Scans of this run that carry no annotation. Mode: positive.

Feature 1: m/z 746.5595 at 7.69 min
184.0705 (100), 603.5390 (35), 605.5405 (26), 606.5522 (18), 130.0625 (15), 184.1082 (13), 432.8965 (13), 339.2970 (13), 239.9754 (12), 83.0798 (12), 133.0816 (11), 340.2880 (11), 605.6299 (11), 263.2244 (10), 460.2753 (10), 413.2627 (10), 163.1220 (9), 504.3317 (9), 604.5361 (9), 124.9920 (9), 369.2327 (9), 233.0205 (9)

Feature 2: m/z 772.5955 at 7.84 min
184.0690 (100), 633.5764 (14), 131.9397 (13), 437.0468 (13), 653.5666 (12), 168.1906 (11), 206.8982 (11), 333.2946 (11), 313.9743 (11), 459.2440 (11), 354.0441 (11), 45.0403 (10), 703.1545 (10), 140.0671 (10), 185.0724 (10), 146.9805 (10), 315.2683 (10), 155.1060 (9), 453.0664 (9), 341.3047 (8), 608.2454 (8), 634.5175 (8)

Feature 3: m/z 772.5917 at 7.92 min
184.0689 (100), 658.6678 (14), 308.2935 (14), 595.6083 (13), 206.8809 (12), 362.8317 (12), 294.9402 (11), 769.5084 (11), 576.5129 (11), 134.1317 (10), 655.4681 (10), 759.4993 (10), 598.5033 (10), 633.0055 (10), 184.1256 (10), 249.2463 (10), 630.6171 (10), 164.9245 (10), 185.1656 (10), 195.7771 (10), 768.9791 (10), 118.0839 (9)

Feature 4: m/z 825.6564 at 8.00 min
184.0696 (100), 312.7882 (13), 690.4189 (13), 197.0474 (13), 780.5526 (11), 264.2737 (11), 379.2351 (11), 767.5634 (10), 597.5120 (9), 525.8378 (9), 643.5477 (9), 769.6578 (9), 601.5130 (9), 176.0562 (9), 263.1793 (9), 642.5697 (9), 208.0034 (9), 811.6555 (9), 465.3432 (8), 563.5092 (8), 185.0765 (8), 771.5837 (8)

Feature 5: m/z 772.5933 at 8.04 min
184.0713 (100), 124.9982 (12), 126.0562 (12), 185.0821 (10), 168.0593 (9), 184.0207 (8), 275.1385 (8), 368.2330 (8), 628.4833 (8), 631.5839 (8), 184.1101 (8), 602.5281 (8), 122.9639 (7), 192.0015 (7), 608.9570 (7), 627.5397 (7), 149.0919 (7), 175.1238 (7), 486.3612 (7), 176.9887 (7), 431.0708 (7), 111.1110 (6)

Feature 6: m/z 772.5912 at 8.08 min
184.0703 (100), 195.0071 (15), 164.0042 (12), 104.1002 (12), 772.5858 (12), 185.0751 (12), 305.2435 (12), 344.0017 (11), 441.1538 (11), 632.5605 (10), 186.2384 (10), 758.5738 (10), 770.2421 (10), 201.1538 (10), 97.0632 (10), 584.1705 (10), 227.1945 (9), 461.2651 (9), 250.1542 (9), 514.1829 (9), 579.5097 (9), 183.2042 (8)

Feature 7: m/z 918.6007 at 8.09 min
832.6169 (100), 428.1488 (70), 791.4840 (69), 853.6735 (69), 806.5433 (66), 291.9198 (64), 317.9564 (64), 337.2898 (64), 832.5649 (64), 916.7024 (62), 415.0548 (60), 169.1147 (59), 497.2276 (59), 475.2106 (56), 605.5417 (56), 169.0320 (55), 760.5461 (55), 163.1524 (53), 279.9567 (53), 324.9922 (52), 467.3434 (52), 113.9599 (51)

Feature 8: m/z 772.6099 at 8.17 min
184.0698 (100), 164.0042 (13), 383.9649 (13), 154.9820 (12), 185.0800 (12), 145.0945 (11), 184.0394 (11), 630.5361 (11), 155.0117 (11), 516.4394 (11), 194.9965 (10), 109.0916 (10), 183.8668 (10), 201.1229 (10), 111.1088 (10), 305.1741 (10), 330.2818 (10), 342.3005 (10), 535.1046 (10), 125.0047 (10), 584.3245 (9), 176.0614 (9)

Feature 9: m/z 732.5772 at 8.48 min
184.0705 (100), 185.0733 (18), 591.5674 (13), 400.1101 (11), 300.1940 (10), 574.8299 (10), 155.0068 (9), 233.0298 (9), 333.2729 (9), 264.2512 (8), 157.0281 (8), 321.2761 (8), 395.4159 (8), 97.0947 (8), 142.9475 (8), 166.0883 (7), 590.5643 (7), 162.0094 (7), 589.5591 (7), 634.5876 (7), 337.2878 (7), 263.2310 (7)

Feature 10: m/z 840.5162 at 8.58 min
184.0697 (100), 780.5490 (17), 722.4974 (14), 779.6060 (13), 164.9909 (13), 577.5126 (12), 162.0489 (11), 781.5313 (11), 305.9871 (11), 424.9914 (11), 184.9790 (11), 128.0907 (10), 837.6742 (10), 781.5855 (10), 711.6239 (10), 292.9429 (10), 784.5738 (10), 836.7194 (9), 320.1187 (9), 838.0540 (9), 721.4697 (9), 778.6563 (9)

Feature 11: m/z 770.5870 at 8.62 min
184.0700 (100), 627.5281 (22), 768.5817 (13), 628.5195 (11), 503.3271 (9), 81.0679 (8), 185.0731 (8), 266.2548 (8), 576.4934 (8), 186.0836 (8), 86.0872 (7), 356.3176 (7), 239.2304 (7), 149.1282 (7), 487.9747 (7), 221.2203 (7), 633.5813 (6), 162.0470 (6), 361.2613 (6), 460.8080 (6), 194.9983 (6), 675.6433 (6)

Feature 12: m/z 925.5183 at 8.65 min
922.0082 (100), 808.5795 (25), 923.0291 (25), 809.5909 (22), 337.2742 (21), 780.5453 (20), 781.5723 (20), 205.0919 (19), 184.0742 (15), 599.5054 (14), 339.2858 (14), 287.9996 (14), 649.3948 (13), 810.5568 (13), 903.6456 (13), 289.1783 (13), 677.9854 (13), 140.0716 (13), 305.9765 (13), 810.6183 (13), 417.2281 (12), 782.5706 (12)

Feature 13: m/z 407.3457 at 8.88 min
184.0718 (100), 264.2670 (32), 119.1408 (17), 263.2600 (14), 262.2771 (13), 107.9754 (13), 136.1191 (12), 256.9824 (12), 154.8707 (12), 276.2737 (12), 140.0577 (12), 185.0819 (12), 124.9981 (11), 145.0970 (11), 265.2668 (11), 306.7773 (11), 184.8792 (11), 292.1646 (11), 134.0858 (10), 198.9272 (9), 230.1286 (9), 366.1605 (9)

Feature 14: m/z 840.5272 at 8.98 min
184.0695 (100), 782.5649 (50), 146.9762 (38), 840.5171 (25), 783.5783 (23), 784.5783 (17), 109.0970 (16), 780.5579 (16), 577.5140 (15), 725.4973 (14), 723.4856 (14), 723.5312 (14), 778.5930 (13), 280.2296 (12), 599.5739 (12), 207.9947 (12), 781.5459 (12), 838.6677 (12), 490.3758 (12), 478.3300 (11), 662.6437 (11), 229.1374 (11)

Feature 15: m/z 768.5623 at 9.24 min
184.0703 (100), 627.5399 (15), 768.5567 (11), 723.5054 (10), 164.0023 (9), 578.5259 (8), 124.9958 (8), 577.5076 (7), 760.5872 (7), 697.4990 (6), 585.5217 (6), 342.3186 (6), 709.4766 (6), 191.9958 (5), 111.1088 (5), 185.0738 (5), 215.1250 (5), 145.9987 (5), 467.8552 (5), 577.6008 (5), 146.9754 (5), 631.5581 (5)

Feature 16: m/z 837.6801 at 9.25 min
184.0703 (100), 782.5716 (52), 185.0716 (30), 777.6003 (21), 783.5770 (20), 723.5050 (16), 577.5087 (16), 186.0772 (13), 208.0235 (11), 219.1322 (11), 124.9914 (11), 185.0954 (11), 835.6487 (11), 837.6683 (11), 778.6154 (11), 244.0266 (11), 783.6427 (11), 395.2379 (10), 538.4946 (10), 781.5742 (10), 146.9804 (10), 776.6202 (10)

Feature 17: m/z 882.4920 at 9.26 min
305.9767 (100), 882.4961 (64), 184.0695 (56), 603.5290 (31), 207.9956 (27), 880.7290 (26), 783.5845 (25), 283.0228 (24), 252.7642 (21), 86.0900 (21), 880.4819 (21), 186.0457 (20), 308.9778 (20), 303.9926 (19), 782.5687 (19), 605.5481 (19), 325.0804 (19), 104.1062 (18), 661.3491 (18), 146.9791 (18), 109.0957 (18), 306.9828 (18)

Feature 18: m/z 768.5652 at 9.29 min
184.0705 (100), 627.5357 (15), 146.9766 (10), 185.0707 (10), 341.2982 (9), 186.0758 (8), 625.5231 (8), 709.4786 (7), 760.5595 (7), 86.0928 (6), 363.2937 (6), 279.2220 (6), 724.5047 (5), 628.5349 (5), 164.0006 (5), 81.0608 (5), 671.5927 (5), 698.4858 (5), 710.4735 (5), 124.9979 (5), 630.5370 (5), 453.3114 (5)

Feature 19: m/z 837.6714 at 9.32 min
184.0706 (100), 185.0732 (28), 782.5608 (24), 837.6644 (19), 577.5162 (15), 605.5660 (12), 835.6836 (12), 599.5036 (11), 654.6335 (10), 86.0917 (10), 119.1079 (10), 536.5492 (10), 464.3142 (9), 109.0978 (9), 454.3405 (9), 505.3766 (9), 580.5361 (8), 630.5870 (8), 781.6180 (8), 758.6940 (7), 778.6110 (7), 95.0796 (7)

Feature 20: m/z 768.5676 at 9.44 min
184.0703 (100), 124.9967 (18), 723.4876 (15), 185.0742 (13), 146.9793 (12), 628.5303 (12), 627.5307 (11), 709.5074 (7), 760.5774 (7), 768.5734 (6), 565.5684 (6), 578.5164 (6), 190.0121 (5), 585.4735 (5), 137.1322 (5), 104.1003 (5), 631.5561 (5), 710.5005 (5), 629.5507 (5), 680.4314 (5), 164.0087 (5), 186.0709 (4)

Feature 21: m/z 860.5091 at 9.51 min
184.0705 (100), 603.5306 (55), 577.5272 (36), 675.6281 (31), 267.9991 (30), 283.9967 (30), 281.9666 (30), 306.9748 (27), 283.0164 (27), 284.9984 (21), 247.0949 (21), 266.9854 (19), 185.1305 (19), 226.8830 (19), 674.6125 (18), 146.9776 (17), 599.4899 (17), 480.3264 (17), 86.0947 (16), 120.9593 (16), 689.6595 (16), 265.9871 (16)

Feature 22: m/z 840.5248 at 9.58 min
184.0696 (100), 782.5620 (33), 146.9772 (19), 780.5610 (19), 185.0704 (17), 837.6697 (16), 783.5649 (16), 778.6035 (15), 838.6358 (14), 164.9881 (14), 723.4858 (13), 784.5730 (12), 104.1001 (11), 752.6440 (11), 207.9916 (11), 159.0796 (11), 599.4972 (11), 86.0930 (10), 193.1900 (10), 837.7176 (10), 533.2706 (9), 188.0848 (9)

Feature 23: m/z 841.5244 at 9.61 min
184.0697 (100), 146.9812 (24), 783.5712 (21), 782.5623 (15), 723.4854 (14), 838.6271 (12), 603.5364 (10), 837.6290 (10), 87.0360 (9), 599.4995 (9), 87.0972 (9), 125.0066 (9), 175.1205 (9), 86.0927 (9), 245.9925 (9), 724.4941 (9), 780.5461 (9), 351.6681 (8), 184.1198 (8), 657.5755 (7), 90.1024 (7), 766.6530 (7)

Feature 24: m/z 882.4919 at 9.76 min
305.9789 (100), 882.4872 (36), 283.0171 (22), 306.9777 (22), 303.9891 (20), 880.4863 (17), 307.9912 (13), 275.1942 (13), 604.5449 (12), 577.5082 (12), 325.0940 (12), 603.5300 (10), 579.5068 (9), 184.0696 (9), 235.2716 (9), 640.6007 (9), 83.0924 (9), 381.1545 (9), 313.2770 (9), 765.5984 (9), 86.0910 (8), 267.9803 (8)

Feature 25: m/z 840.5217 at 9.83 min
184.0688 (100), 782.5641 (71), 723.5016 (22), 783.5702 (15), 724.4961 (14), 837.6862 (11), 653.6117 (11), 780.5775 (11), 840.5204 (11), 146.9806 (10), 376.0979 (10), 837.6060 (10), 67.9659 (10), 617.8922 (9), 547.2482 (9), 133.0930 (9), 307.9829 (9), 836.6399 (8), 101.0919 (8), 577.5136 (8), 186.0702 (8), 784.5716 (8)

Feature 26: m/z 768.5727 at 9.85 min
184.0704 (100), 146.9795 (17), 629.5411 (11), 723.4869 (11), 707.4896 (10), 185.0713 (9), 184.1068 (9), 186.0839 (8), 605.5495 (7), 95.0777 (7), 650.6576 (7), 631.5559 (7), 756.5497 (7), 625.5236 (7), 164.0035 (7), 628.5650 (7), 115.0726 (7), 627.5406 (7), 231.1429 (6), 341.2997 (6), 711.5130 (6), 124.9994 (6)

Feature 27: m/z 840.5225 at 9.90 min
184.0706 (100), 782.5623 (55), 783.5657 (32), 207.9966 (17), 840.5170 (15), 724.5088 (13), 723.5278 (12), 717.6611 (12), 264.0506 (12), 784.5836 (11), 837.7410 (11), 723.4841 (11), 326.7686 (11), 838.6068 (11), 263.1792 (10), 722.4834 (10), 147.9798 (9), 631.6360 (9), 777.6053 (9), 779.5333 (9), 553.3433 (9), 836.6679 (9)

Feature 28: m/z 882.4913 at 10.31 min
305.9759 (100), 882.4792 (25), 303.9872 (20), 605.5583 (17), 178.1220 (16), 306.9754 (16), 606.4758 (16), 737.4836 (15), 307.9966 (14), 307.0776 (14), 283.0483 (14), 107.9669 (13), 325.1012 (13), 782.5891 (12), 841.9885 (12), 284.0458 (12), 880.4604 (12), 86.0891 (12), 283.0182 (12), 399.1635 (12), 283.9956 (12), 349.1678 (12)

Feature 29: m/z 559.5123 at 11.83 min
559.5092 (100), 253.9180 (14), 151.9280 (13), 218.9169 (13), 190.1213 (12), 250.0468 (12), 147.0090 (12), 274.8737 (12), 162.0463 (12), 352.9630 (12), 385.1765 (11), 231.0185 (11), 383.1698 (11), 517.3466 (11), 325.9312 (11), 355.1961 (11), 457.2852 (11), 158.9589 (11), 155.0559 (10), 557.4508 (10), 193.9948 (10), 301.9109 (10)

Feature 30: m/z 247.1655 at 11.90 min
124.0819 (100), 148.0843 (23), 121.0846 (18), 190.1528 (16), 149.0830 (15), 119.0781 (14), 123.0834 (14), 190.1199 (13), 135.0873 (13), 174.0711 (13), 187.0868 (12), 147.0896 (12), 188.0741 (12), 204.1234 (11), 107.0565 (10), 162.1012 (10), 93.0652 (9), 122.0820 (8)

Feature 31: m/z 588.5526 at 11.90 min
588.5504 (100), 216.9182 (28), 450.0986 (24), 162.0531 (22), 177.0978 (22), 274.8790 (22), 148.0265 (20), 298.7126 (20), 284.9093 (20), 350.9180 (20), 317.9545 (19), 223.9949 (18), 217.9334 (18), 533.1683 (18), 158.9603 (17), 266.8503 (17), 80.9432 (17), 177.0369 (17), 199.1973 (17), 147.0799 (16), 192.0463 (16), 288.9400 (16)

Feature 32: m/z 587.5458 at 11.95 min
587.5468 (100), 90.9727 (14), 323.0812 (13), 190.0120 (12), 242.2812 (11), 283.2693 (11), 249.1333 (10), 211.0477 (10), 413.0645 (10), 293.8691 (10), 87.9678 (10), 215.9887 (9), 361.2203 (9), 284.0494 (9), 181.9471 (9), 233.0218 (9), 289.1750 (9), 321.1012 (9), 323.1491 (9), 383.0693 (9), 120.0013 (9), 190.9201 (8)

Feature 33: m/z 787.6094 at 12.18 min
184.0707 (100), 124.0796 (35), 783.5789 (19), 787.5977 (18), 369.0585 (16), 450.0056 (14), 108.9364 (14), 125.0652 (14), 216.9169 (14), 158.9638 (13), 226.9476 (13), 629.5471 (13), 185.0714 (13), 725.4905 (13), 461.2758 (12), 133.0799 (12), 195.0024 (12), 479.5213 (12), 146.9802 (12), 783.3377 (12), 359.0453 (12), 387.0422 (12)

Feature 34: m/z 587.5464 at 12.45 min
587.5441 (100), 216.9202 (23), 585.5192 (22), 461.3333 (16), 82.9402 (15), 211.0447 (15), 368.8047 (15), 174.0439 (15), 350.8974 (14), 429.2476 (13), 162.0471 (12), 242.9314 (12), 158.9581 (12), 104.9986 (11), 162.9975 (11), 104.0028 (11), 296.3141 (11), 553.4131 (11), 584.6355 (11), 222.9713 (11), 280.9953 (11), 218.9172 (11)

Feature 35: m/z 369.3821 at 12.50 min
324.3251 (100), 369.3823 (94), 162.9948 (38), 176.0604 (38), 325.3286 (31), 165.8019 (29), 134.0148 (28), 166.0963 (27), 216.9219 (25), 254.1895 (25), 234.0268 (23), 310.1789 (20), 213.1148 (19), 194.2230 (19), 316.9941 (18), 243.0222 (18), 367.2581 (18), 225.1414 (17), 184.8824 (17), 299.1177 (16), 189.0466 (15), 165.9409 (15)

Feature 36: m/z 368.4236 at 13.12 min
368.4221 (100), 324.3248 (36), 294.1797 (22), 279.1360 (20), 184.8927 (20), 271.1583 (20), 148.0840 (19), 366.3964 (19), 123.0862 (19), 213.1266 (18), 326.3558 (18), 176.0628 (18), 256.1704 (18), 104.0010 (17), 174.0704 (17), 255.1120 (17), 330.1808 (17), 230.1334 (16), 243.1053 (16), 325.3339 (16), 330.2278 (16), 308.1822 (15)

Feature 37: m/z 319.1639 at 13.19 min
319.1622 (100), 213.1076 (68), 237.1114 (42), 287.1092 (29), 252.1163 (19), 153.0596 (18), 215.0893 (18), 222.0664 (18), 190.1048 (17), 107.0557 (17), 221.0869 (17), 236.0934 (16), 261.1046 (16), 169.0730 (16), 172.0795 (16), 261.1667 (15), 238.1010 (14), 251.1244 (14), 302.1422 (14), 198.0863 (13), 214.1134 (13), 225.0745 (13)

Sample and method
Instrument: maXis
Run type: blank
Data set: 3D WinCF Tubes
Keywords: cystic fibrosis
